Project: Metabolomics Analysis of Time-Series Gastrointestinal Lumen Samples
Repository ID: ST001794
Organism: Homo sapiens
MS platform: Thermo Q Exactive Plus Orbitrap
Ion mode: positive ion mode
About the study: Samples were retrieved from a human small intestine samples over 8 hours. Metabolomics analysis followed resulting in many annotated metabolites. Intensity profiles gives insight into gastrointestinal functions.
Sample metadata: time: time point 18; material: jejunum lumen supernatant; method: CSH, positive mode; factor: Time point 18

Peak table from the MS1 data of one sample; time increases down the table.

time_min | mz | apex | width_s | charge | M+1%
11.90 | 214.1131 | 2.2e5 | 9 | - | -
11.90 | 213.2291 | 1.9e5 | 4 | - | -
11.90 | 214.0645 | 1.8e5 | 9 | - | -
11.92 | 1119.9336 | 1.2e5 | 3 | - | -
11.92 | 288.9232 | 2.4e5 | 5 | - | -
11.92 | 177.0222 | 1.7e5 | 3 | - | -
11.92 | 356.9106 | 1.2e5 | 5 | - | -
11.93 | 429.2418 | 4.7e5 | 12 | - | -
11.93 | 692.8375 | 1.8e5 | 4 | - | -
11.93 | 786.8424 | 1.1e5 | 4 | - | -
11.93 | 214.1198 | 1.0e5 | 4 | - | -
11.93 | 590.8181 | 9.6e4 | 3 | - | -
11.94 | 187.0624 | 3.2e5 | 25 | - | -
11.94 | 195.1236 | 1.9e5 | 9 | - | -
11.94 | 159.0272 | 1.6e5 | 5 | - | -
11.94 | 743.6697 | 1.1e5 | 4 | - | -
11.95 | 164.1369 | 1.1e5 | 6 | - | -
11.95 | 227.9563 | 9.5e4 | 14 | - | -
11.95 | 142.0044 | 4.2e5 | 5 | - | -
11.95 | 217.1057 | 1.9e5 | 2 | - | -
11.95 | 197.1682 | 1.0e5 | 19 | - | -
11.96 | 803.5461 | 1.9e5 | 6 | - | -
11.96 | 180.1603 | 1.7e5 | 4 | - | -
11.96 | 481.4000 | 1.5e5 | 5 | - | -
11.96 | 372.3208 | 1.1e5 | 8 | - | -
11.96 | 416.3750 | 1.0e5 | 7 | - | -
11.97 | 481.2555 | 1.2e5 | 4 | - | -
11.97 | 684.8055 | 1.1e5 | 7 | - | -
11.98 | 320.2575 | 5.9e5 | 22 | - | -
11.98 | 422.3281 | 2.2e5 | 8 | - | -
11.98 | 341.3178 | 2.2e5 | 4 | - | -
11.98 | 334.2367 | 2.0e5 | 6 | - | -
11.98 | 490.8717 | 1.9e5 | 7 | - | -
11.98 | 624.8507 | 1.4e5 | 5 | - | -
11.98 | 360.3253 | 1.2e5 | 4 | - | -
11.98 | 614.8212 | 1.1e5 | 13 | - | -
11.98 | 379.9182 | 1.1e5 | 6 | - | -
11.98 | 450.3432 | 1.0e5 | 10 | - | -
11.98 | 196.2219 | 1.0e5 | 8 | - | -
11.98 | 318.2417 | 2.9e5 | 14 | - | -
